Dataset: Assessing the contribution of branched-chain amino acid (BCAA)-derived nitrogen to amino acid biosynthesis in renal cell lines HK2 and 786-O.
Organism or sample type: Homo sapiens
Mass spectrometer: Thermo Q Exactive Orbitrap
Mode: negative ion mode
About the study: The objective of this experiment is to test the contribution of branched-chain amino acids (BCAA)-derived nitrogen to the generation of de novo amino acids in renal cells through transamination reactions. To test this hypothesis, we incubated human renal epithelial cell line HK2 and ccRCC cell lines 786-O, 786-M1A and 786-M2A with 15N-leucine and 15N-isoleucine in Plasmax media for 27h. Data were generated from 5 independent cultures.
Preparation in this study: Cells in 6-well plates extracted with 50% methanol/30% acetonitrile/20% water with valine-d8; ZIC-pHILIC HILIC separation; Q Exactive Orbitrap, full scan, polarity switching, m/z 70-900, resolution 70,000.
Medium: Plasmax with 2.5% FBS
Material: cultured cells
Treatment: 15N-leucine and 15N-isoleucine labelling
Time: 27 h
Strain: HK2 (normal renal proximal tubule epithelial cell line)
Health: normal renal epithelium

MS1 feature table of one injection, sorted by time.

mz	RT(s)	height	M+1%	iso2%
130.050	179	4.5e5	7	-
144.030	179	8.1e4	-	-
244.170	179	6.8e4	-	-
95.980	180	3.4e5	-	-
125.900	180	2.3e5	-	-
219.184	180	8.5e4	-	-
244.905	181	5.2e4	-	-
90.971	183	2.7e5	-	-
82.954	183	2.2e5	-	-
190.071	183	1.9e5	-	-
160.061	184	5.0e5	-	-
243.080	184	2.8e5	13	-
166.017	185	3.5e5	-	-
148.007	185	5.7e4	-	-
78.919	187	1.2e5	-	-
216.087	187	1.0e5	-	-
312.010	187	6.3e4	-	-
160.849	187	5.9e4	-	-
105.936	188	6.1e5	-	-
103.999	188	4.7e5	-	-
82.954	188	3.4e5	-	-
206.949	188	1.0e5	-	-
169.928	188	5.0e4	-	-
138.019	189	6.9e5	-	-
134.047	189	2.2e5	-	-
76.970	189	2.1e5	-	-
167.931	189	1.5e5	-	-
256.919	189	5.8e4	-	-
129.092	190	4.7e5	-	-
197.031	190	3.3e5	-	-
162.959	190	3.2e5	-	-
334.895	190	2.6e5	-	-
84.951	190	1.1e5	-	-
154.947	192	5.7e5	-	-
268.923	192	8.0e4	-	-
116.035	193	2.5e5	-	-
181.050	193	1.9e5	12	-
188.939	193	1.8e5	-	-
156.012	194	2.0e5	-	-
94.993	194	5.8e4	-	-
228.931	197	4.0e5	-	-
187.041	199	3.8e5	7	-
400.867	199	1.5e5	-	-
202.071	199	6.2e4	-	-
222.914	199	6.2e4	-	-
294.903	201	1.9e5	-	-
186.045	201	1.0e5	-	-
94.030	201	7.3e4	-	-
288.985	201	5.0e4	-	-
105.936	202	5.9e5	-	-
125.900	202	2.2e5	-	-
89.026	202	6.8e4	-	-
89.033	202	6.5e4	-	-
222.043	202	5.6e4	-	-
312.913	203	9.1e4	-	-
89.021	203	8.2e4	-	-
377.982	205	6.0e4	-	-
219.184	207	9.1e4	-	-
440.859	208	5.3e4	-	-
221.011	208	5.0e4	-	-
171.138	212	4.4e5	-	-
101.981	212	8.3e4	-	-
235.953	214	4.4e5	-	-
115.003	214	2.1e5	-	-
135.066	214	1.1e5	-	-
129.019	216	7.7e4	-	-
235.072	216	6.6e4	-	-
249.048	218	4.1e5	10	-
313.930	218	3.0e5	-	-
248.053	218	1.3e5	-	-
140.010	218	1.2e5	-	-
306.057	218	1.0e5	-	-
415.992	218	6.0e4	-	-
310.028	218	4.9e4	-	-
351.132	219	2.2e5	22	-
135.066	220	5.1e5	7	-
204.063	220	2.0e5	8	-
147.045	220	1.4e5	-	-
375.999	220	7.8e4	-	-
201.012	220	7.4e4	-	-
481.963	220	5.8e4	-	-
290.000	220	5.6e4	-	-
243.061	220	5.3e4	-	-
129.032	221	2.9e5	-	-
115.003	221	2.7e5	-	-
338.036	221	2.6e5	-	-
91.040	223	9.6e4	-	-
239.039	223	5.9e4	-	-
125.900	224	2.3e5	-	-
129.038	225	3.4e5	-	-
315.095	225	6.9e4	-	-
301.071	225	6.8e4	-	-
94.992	225	5.6e4	-	-
337.905	225	4.9e4	-	-
132.923	227	1.3e5	-	-
126.905	227	1.0e5	-	-
112.017	228	1.3e5	-	-
215.837	228	5.9e4	-	-
85.029	229	2.1e5	-	-
379.977	229	4.9e4	-	-
129.032	231	5.9e5	5	-
125.900	231	2.3e5	-	-
213.012	232	1.9e5	-	-
255.981	232	5.7e4	-	-
190.009	232	5.4e4	-	-
222.764	233	3.4e5	-	-
116.959	233	6.5e4	-	-
295.973	233	5.3e4	-	-
155.009	234	8.3e5	-	-
111.020	234	7.6e5	5	-
154.947	234	5.6e5	-	-
302.000	234	2.5e5	-	-
224.762	234	2.5e5	-	-
150.017	234	1.9e5	-	-
156.006	234	1.9e5	-	-
112.017	234	1.7e5	-	-
226.760	236	6.4e4	-	-
219.140	236	5.2e4	-	-
180.812	237	2.1e5	-	-
141.923	237	1.4e5	-	-
167.057	237	1.0e5	-	-
239.986	237	5.3e4	-	-
178.815	238	4.7e5	-	-
193.071	238	1.3e5	-	-
140.986	238	8.6e4	-	-
172.142	238	6.6e4	-	-
220.766	240	1.4e5	-	-
221.800	240	5.0e4	-	-
103.999	241	3.3e5	-	-
176.817	241	2.8e5	-	-
129.092	242	4.8e5	-	-
131.090	242	1.1e5	-	-
103.015	242	6.4e4	-	-
94.993	243	6.1e4	-	-
144.030	245	8.2e4	-	-
76.970	246	2.2e5	-	-
141.923	246	1.2e5	-	-
219.166	246	6.9e4	-	-
223.797	246	6.1e4	-	-
242.102	246	4.9e4	-	-
208.028	247	3.5e5	7	-
177.033	247	1.6e5	-	-
285.157	248	8.8e4	-	-
146.039	248	5.7e4	-	-
284.160	250	1.3e5	-	-
171.076	251	1.3e5	-	-
134.864	251	1.1e5	-	-
199.133	251	5.1e4	-	-
104.035	252	1.2e5	-	-
86.024	252	5.8e4	-	-
258.920	252	5.1e4	-	-
138.019	254	6.9e5	-	-
129.092	254	4.4e5	13	68
320.010	254	3.7e5	-	-
147.042	254	1.9e5	-	-
132.867	254	1.6e5	-	-
397.987	254	7.2e4	-	-
124.991	255	1.5e5	-	-
202.108	255	9.1e4	-	-
219.142	255	5.2e4	-	-
187.072	256	1.0e5	-	-
160.097	256	7.2e4	-	-
348.090	256	6.2e4	-	-
119.035	256	5.0e4	-	-
231.023	257	4.4e5	9	-
264.108	257	6.5e4	-	-
315.080	257	6.0e4	-	-
165.076	257	4.9e4	-	-
189.040	259	8.2e4	-	-
158.118	259	6.7e4	-	-
129.092	260	4.4e5	-	-
168.027	260	1.4e5	-	-
334.026	260	1.0e5	-	-
330.170	260	5.5e4	-	-
98.024	261	3.8e5	6	-
160.061	261	2.1e5	-	-
94.993	261	5.5e4	-	-
123.902	263	8.0e5	-	-
125.900	263	2.8e5	-	-
192.033	263	7.3e4	-	-
144.975	264	3.0e5	-	-
120.045	264	6.2e4	-	-
227.071	264	5.5e4	-	-
173.081	265	5.1e4	-	-
95.980	266	3.7e5	-	-
93.001	266	1.0e5	-	-
154.947	268	7.8e5	-	-
178.071	268	5.9e5	8	-
76.970	268	2.6e5	-	-
85.029	268	2.0e5	-	-
219.186	268	9.3e4	-	-
411.981	268	5.3e4	-	-
170.996	269	5.0e5	-	-
129.092	269	4.7e5	7	56
116.071	269	4.7e5	5	-
169.098	269	3.3e5	12	-
156.066	269	1.0e5	-	-
203.067	269	6.0e4	-	-
304.052	270	2.8e5	-	-
305.049	270	2.6e5	-	-
183.015	270	8.6e4	-	-
155.046	270	8.6e4	-	-
411.089	270	6.1e4	-	-
235.120	270	5.0e4	-	-
170.079	272	9.5e4	-	-
262.144	272	8.5e4	-	-
215.066	272	7.2e4	-	-
283.163	272	7.2e4	-	-
94.993	272	5.1e4	-	-
147.029	273	5.7e4	-	-
194.905	275	8.3e5	-	-
116.928	275	6.3e5	-	-
173.957	275	4.3e5	-	-
125.900	275	2.6e5	-	-
164.035	275	1.7e5	-	-
141.923	275	1.5e5	-	-
214.070	275	9.3e4	-	-
272.921	275	5.2e4	-	-
174.954	277	2.8e5	-	-
176.056	277	9.1e4	-	-
109.052	277	6.0e4	-	-
219.142	277	5.0e4	-	-
138.019	279	6.5e5	-	-
301.119	279	5.7e4	-	-
192.911	279	4.9e4	-	-
102.056	282	2.3e5	-	-
80.917	282	1.5e5	-	-
206.046	282	7.4e4	-	-
94.993	282	5.9e4	-	-
129.092	283	4.6e5	-	-
322.008	283	1.8e5	14	-
302.116	283	5.2e4	-	-
272.882	284	1.9e5	-	-
232.025	284	7.6e4	-	-
319.076	286	5.7e4	-	-
195.905	287	1.3e5	-	-
188.035	287	1.3e5	-	-
233.021	287	8.8e4	-	-
121.050	288	1.1e5	-	-
239.128	288	5.3e4	-	-
311.168	288	5.1e4	-	-
95.980	290	3.4e5	-	-
102.056	290	1.9e5	-	-
184.967	291	1.9e5	-	-
157.025	291	1.4e5	-	-
113.035	291	8.5e4	-	-
219.166	293	7.4e4	-	-
100.040	295	6.3e4	-	-
315.057	296	4.9e4	-	-
155.946	297	8.3e4	-	-
174.961	300	7.7e4	-	-
151.025	304	5.4e5	-	-
265.056	304	2.2e5	-	-
283.077	304	2.0e5	11	-
451.135	304	8.4e4	-	-
222.097	304	7.3e4	-	-
129.092	305	4.4e5	-	-
103.999	305	4.2e5	-	-
331.028	305	2.0e5	14	-
371.020	305	1.5e5	-	-
288.059	305	1.4e5	15	-
377.047	305	1.4e5	-	-
436.992	305	1.3e5	-	-
429.153	305	1.3e5	20	-
116.050	305	1.0e5	-	-
476.984	305	7.3e4	-	-
292.891	305	7.1e4	-	-
204.079	305	5.2e4	-	-
579.081	305	5.0e4	-	-
225.064	306	6.6e5	14	-
85.029	306	2.1e5	-	-
180.033	306	9.7e4	-	-
473.117	306	6.7e4	27	-
125.900	308	2.2e5	-	-
203.092	308	6.8e4	-	-
513.109	308	5.2e4	-	-
542.956	310	6.4e4	-	-
219.142	310	5.3e4	-	-
154.947	311	7.6e5	-	-
121.029	311	6.9e5	-	-
105.936	311	6.2e5	-	-
129.092	311	4.6e5	-	-
96.977	311	2.6e5	-	-
85.029	315	2.0e5	-	-
78.919	318	1.7e5	-	-
141.923	318	1.3e5	-	-
94.993	318	5.6e4	-	-
105.019	319	1.2e5	-	-
168.049	319	9.0e4	-	-
154.947	322	6.8e5	-	-
78.919	323	3.2e5	-	-
102.056	323	2.2e5	-	-
264.160	324	5.9e4	-	-
160.849	327	7.4e4	-	-
169.849	328	8.6e5	-	-
167.851	328	6.1e5	-	-
116.071	328	3.9e5	-	-
220.766	328	1.9e5	-	-
243.061	328	1.3e5	-	-
158.851	328	5.9e4	-	-
80.917	329	7.7e5	-	-
124.121	329	2.8e5	-	-
226.760	329	8.9e4	-	-
219.206	329	5.7e4	-	-
142.917	331	4.8e5	-	-
222.764	331	4.8e5	-	-
224.762	331	3.7e5	-	-
247.783	331	8.2e4	-	-
146.082	331	6.1e4	-	-
171.847	332	3.5e5	-	-
249.781	332	1.7e5	-	-
260.779	332	1.0e5	-	-
256.783	332	9.5e4	-	-
251.779	332	9.5e4	-	-
94.993	332	5.8e4	-	-
266.740	332	5.2e4	-	-
219.166	333	7.7e4	-	-
96.984	333	6.6e4	-	-
76.970	335	2.3e5	-	-
300.008	336	2.3e5	-	-
258.781	336	1.7e5	-	-
255.881	336	8.5e4	-	-
78.919	337	8.1e5	-	-
138.019	337	6.5e5	-	-
140.919	337	5.7e5	-	-
142.917	337	5.6e5	-	-
117.068	337	2.4e5	-	-
302.006	337	1.8e5	12	-
258.981	337	1.1e5	-	-
260.979	337	9.4e4	-	-
252.883	339	8.4e5	-	-
330.860	339	3.9e5	-	-
165.894	339	3.1e5	-	-
253.883	339	8.6e4	-	-
267.747	339	6.8e4	-	-
256.878	339	6.1e4	-	-
314.848	339	5.7e4	-	-
410.835	339	4.9e4	-	-
332.858	340	3.7e5	14	-
184.822	340	7.6e4	-	-
315.001	340	5.9e4	-	-
313.003	340	5.3e4	-	-
182.824	341	1.5e5	-	-
216.830	341	1.5e5	-	-
208.104	341	8.2e4	-	-
269.745	341	5.6e4	-	-
121.029	342	6.9e5	-	-
163.896	342	3.6e5	-	-
290.036	342	8.8e4	-	-
331.860	342	5.4e4	-	-
312.850	342	5.2e4	-	-
78.919	344	6.7e5	-	-
95.980	344	3.2e5	-	-
298.086	344	1.5e5	-	-
263.182	344	1.2e5	-	-
164.114	344	1.0e5	-	-
180.826	344	8.4e4	-	-
94.992	344	5.3e4	-	-
129.092	345	5.0e5	-	-
117.068	345	3.2e5	9	-
223.797	345	2.5e5	-	-
127.897	345	2.4e5	-	-
221.800	345	1.7e5	-	-
271.232	345	1.1e5	-	-
166.050	345	8.4e4	-	-
220.007	345	5.9e4	-	-
138.019	346	6.6e5	-	-
125.125	346	3.4e5	15	-
152.035	346	2.2e5	-	-
225.795	346	1.4e5	-	-
180.812	348	2.6e5	-	-
125.900	349	5.5e5	-	-
176.817	349	3.7e5	-	-
286.890	349	6.9e4	-	-
269.054	349	5.6e4	-	-
178.814	350	5.7e5	-	-
182.080	350	2.5e5	-	-
123.115	350	2.1e5	-	-
246.897	350	8.6e4	-	-
216.780	350	6.2e4	-	-
117.068	351	3.0e5	-	-
92.928	351	2.8e5	-	-
138.875	351	2.0e5	-	-
136.877	351	1.8e5	-	-
174.029	351	9.8e4	-	-
184.077	351	7.3e4	-	-
140.872	351	5.6e4	-	-
94.925	353	2.9e5	-	-
215.781	353	1.3e5	-	-
180.925	353	8.8e4	-	-
121.944	353	6.3e4	-	-
214.782	353	5.7e4	-	-
182.810	353	5.3e4	-	-
129.092	354	4.5e5	-	-
119.947	354	2.1e5	-	-
213.783	354	1.9e5	-	-
114.056	355	4.3e5	-	-
211.785	355	9.8e4	-	-
219.163	355	8.9e4	-	-
219.143	355	5.1e4	-	-
